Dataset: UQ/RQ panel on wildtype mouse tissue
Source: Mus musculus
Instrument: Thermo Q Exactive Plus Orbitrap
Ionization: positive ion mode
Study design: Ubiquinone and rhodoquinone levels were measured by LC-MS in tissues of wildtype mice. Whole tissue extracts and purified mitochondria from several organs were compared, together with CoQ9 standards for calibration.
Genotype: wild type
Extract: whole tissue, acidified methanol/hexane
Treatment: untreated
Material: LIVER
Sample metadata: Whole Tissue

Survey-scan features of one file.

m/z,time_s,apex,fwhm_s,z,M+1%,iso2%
659.530,376,2.3e4,84,-,-,-
600.470,376,2.2e4,36,-,-,-
975.744,376,2.1e4,4,-,-,-
959.711,376,1.9e4,17,1,55,-
661.445,376,1.9e4,12,-,-,-
859.677,376,1.6e4,3,-,-,-
782.579,376,1.6e4,3,-,-,-
887.689,377,4.2e4,7,-,-,-
673.489,377,3.2e4,62,-,-,-
698.429,377,3.0e4,10,-,-,-
871.559,377,2.4e4,3,-,-,-
995.734,377,2.2e4,9,-,-,-
672.536,377,2.1e4,35,-,-,-
842.702,377,2.1e4,9,-,-,-
723.457,377,2.0e4,4,-,-,-
985.696,377,1.9e4,13,1,90,-
650.523,377,1.9e4,7,-,-,-
635.454,377,1.8e4,31,-,-,-
656.505,377,1.7e4,66,-,-,-
724.439,377,1.6e4,4,-,-,-
649.535,378,4.0e4,6,-,-,-
611.582,378,3.4e4,36,-,-,-
934.216,378,2.6e4,5,1,68,-
967.708,378,2.0e4,46,-,-,-
840.671,378,2.0e4,14,-,-,-
845.610,378,1.5e4,9,-,-,-
996.749,378,1.5e4,14,-,-,-
853.608,378,1.5e4,13,-,-,-
750.654,378,2.8e4,6,1,57,24
930.758,379,3.1e4,7,-,-,-
855.619,379,2.2e4,14,-,-,-
771.598,379,1.9e4,6,-,-,-
957.711,379,1.8e4,15,-,-,-
880.640,380,2.3e4,7,-,-,-
827.589,380,1.9e4,15,-,-,-
614.492,380,1.6e4,3,-,-,-
767.527,380,1.6e4,6,-,-,-
770.588,381,1.7e4,5,-,-,-
887.697,381,3.8e4,15,-,-,-
768.548,381,1.8e4,32,-,-,-
756.555,381,1.5e4,6,-,-,-
890.666,382,2.9e4,17,-,-,-
649.432,382,2.6e4,14,-,-,-
677.471,382,2.4e4,15,-,-,-
636.596,382,2.1e4,6,-,-,-
630.481,382,1.8e4,64,-,-,-
650.431,383,4.2e4,9,1,61,24
647.471,383,3.8e4,156,-,-,-
916.699,383,3.5e4,14,-,-,-
951.692,383,3.0e4,30,-,-,-
645.453,383,2.8e4,28,-,-,-
644.504,383,2.7e4,34,-,-,-
739.502,383,2.5e4,7,-,-,-
961.706,383,2.3e4,34,1,97,-
639.413,383,2.2e4,32,-,-,-
802.588,383,1.9e4,25,-,-,-
809.589,383,1.9e4,8,-,-,-
676.452,383,1.8e4,2,-,-,-
759.565,383,1.8e4,27,-,-,-
913.225,383,1.7e4,8,-,-,-
745.553,383,1.6e4,5,-,-,-
666.613,383,2.6e4,9,-,-,-
602.524,383,2.1e4,6,-,-,-
614.484,383,1.8e4,14,-,-,-
675.511,383,1.7e4,4,-,-,-
859.671,383,1.6e4,14,-,-,-
925.234,384,2.3e4,9,1,79,-
723.505,384,2.1e4,8,-,-,-
952.713,384,1.8e4,12,-,-,-
780.547,384,1.6e4,7,-,-,-
820.744,384,2.3e4,7,1,64,-
912.224,384,1.8e4,9,-,-,-
855.744,385,2.9e4,8,-,-,-
826.712,385,2.4e4,8,-,-,-
624.418,385,2.0e4,7,-,-,-
927.720,386,3.5e4,4,-,-,-
775.575,386,2.2e4,78,-,-,-
771.607,386,1.5e4,4,-,-,-
829.596,386,1.5e4,13,-,-,-
671.470,387,3.5e4,80,-,-,-
916.690,387,3.3e4,49,-,-,-
932.679,387,3.3e4,26,-,-,-
813.608,387,3.2e4,23,-,-,-
839.661,387,2.8e4,6,1,76,-
951.682,387,2.8e4,4,-,-,-
969.720,387,2.6e4,7,-,-,-
739.502,387,2.3e4,9,-,-,-
942.704,387,2.2e4,4,-,-,-
809.574,387,2.1e4,24,-,-,-
797.573,387,2.0e4,4,-,-,-
788.611,387,1.9e4,8,-,-,-
815.653,387,1.9e4,6,-,-,-
651.450,387,1.9e4,3,-,-,-
791.556,387,1.8e4,12,-,-,-
675.499,387,1.8e4,7,-,-,-
795.590,387,1.7e4,9,-,-,-
652.628,387,1.6e4,8,1,45,-
730.562,387,1.5e4,24,-,-,-
949.694,388,3.2e4,6,-,-,-
963.727,388,2.0e4,12,-,-,-
748.548,388,1.7e4,55,-,-,-
782.577,388,1.5e4,9,-,-,-
810.558,388,1.8e4,28,-,-,-
835.578,388,1.6e4,9,-,-,-
621.435,389,2.9e4,44,-,-,-
793.578,389,2.1e4,7,-,-,-
687.452,389,1.7e4,6,-,-,-
812.615,389,1.7e4,17,-,-,-
605.419,389,1.7e4,18,-,-,-
757.582,389,2.1e4,22,-,-,-
950.837,391,3.4e4,4,-,-,-
636.589,392,2.8e4,14,-,-,-
842.697,392,2.1e4,17,-,-,-
727.455,393,3.2e4,45,-,-,-
670.626,393,2.7e4,33,-,-,-
619.437,393,2.0e4,34,-,-,-
688.532,393,1.8e4,17,-,-,-
827.601,393,1.8e4,39,-,-,-
987.719,393,1.8e4,15,-,-,-
953.699,393,1.7e4,4,-,-,-
652.448,393,1.6e4,14,-,-,-
785.570,394,3.0e4,30,-,-,-
799.573,394,2.7e4,68,-,-,-
783.575,394,1.9e4,15,-,-,-
771.606,394,1.8e4,4,-,-,-
829.618,394,1.6e4,6,-,-,-
906.661,394,3.6e4,14,-,-,-
669.426,394,3.4e4,27,-,-,-
927.695,394,3.0e4,4,1,66,-
855.633,394,2.3e4,5,-,-,-
942.723,394,2.3e4,10,-,-,-
837.612,394,2.1e4,7,-,-,-
765.529,394,1.8e4,17,-,-,-
951.692,394,1.6e4,4,-,-,-
700.445,394,1.5e4,7,-,-,-
926.804,395,2.6e4,10,-,-,-
950.814,395,2.2e4,3,-,-,-
780.553,395,1.6e4,37,-,-,-
773.571,396,2.3e4,22,-,-,-
713.435,396,2.2e4,33,-,-,-
953.714,396,2.1e4,14,-,-,-
793.570,396,1.9e4,11,-,-,-
767.534,396,1.7e4,25,-,-,-
757.591,396,1.7e4,6,-,-,-
989.720,396,1.5e4,14,-,-,-
949.702,397,3.1e4,5,-,-,-
890.665,397,2.6e4,38,-,-,-
858.673,397,2.3e4,22,-,-,-
625.515,397,2.1e4,9,-,-,-
997.757,397,2.0e4,12,-,-,-
723.509,397,1.8e4,28,-,-,-
770.584,397,1.7e4,30,-,-,-
864.639,397,1.6e4,6,-,-,-
752.510,398,2.3e4,115,-,-,-
951.824,398,2.2e4,14,1,46,-
601.518,398,2.2e4,15,-,-,-
745.545,398,1.7e4,4,-,-,-
694.636,399,2.7e4,33,-,-,-
925.689,399,2.4e4,10,1,72,-
624.597,399,1.9e4,33,-,-,-
840.700,399,1.8e4,10,-,-,-
925.670,399,3.0e4,4,-,-,-
949.692,399,2.9e4,10,-,-,-
645.451,399,2.7e4,23,-,-,-
942.710,399,2.3e4,18,-,-,-
963.703,399,2.0e4,4,-,-,-
950.843,400,3.3e4,4,-,-,-
839.676,400,2.5e4,12,-,-,-
785.575,400,2.4e4,15,-,-,-
737.546,400,2.4e4,17,-,-,-
797.555,400,2.0e4,6,-,-,-
682.637,400,3.5e4,28,1,51,-
807.577,400,2.3e4,15,-,-,-
600.470,400,2.2e4,177,-,-,-
614.491,400,1.8e4,25,-,-,-
810.564,400,1.8e4,7,-,-,-
739.507,400,1.8e4,20,-,-,-
969.712,400,1.6e4,8,-,-,-
716.550,400,1.6e4,38,-,-,-
730.559,400,1.6e4,47,-,-,-
941.711,401,3.3e4,5,-,-,-
855.657,401,3.1e4,7,-,-,-
811.573,402,2.7e4,47,-,-,-
839.688,402,2.4e4,2,-,-,-
769.571,402,1.9e4,10,-,-,-
901.668,402,1.7e4,9,-,-,-
618.626,402,1.7e4,18,1,51,-
906.655,404,3.0e4,7,-,-,-
768.561,404,1.5e4,7,-,-,-
652.632,405,3.1e4,14,1,34,31
997.765,405,2.1e4,5,1,51,-
783.604,405,1.9e4,6,-,-,-
804.713,405,2.3e4,3,1,69,-
783.559,405,1.8e4,6,-,-,-
759.564,405,1.7e4,27,-,-,-
855.643,406,3.0e4,7,1,59,-
863.645,406,2.5e4,7,-,-,-
949.684,406,2.4e4,7,-,-,-
842.689,406,2.3e4,7,-,-,-
839.663,406,2.2e4,2,-,-,-
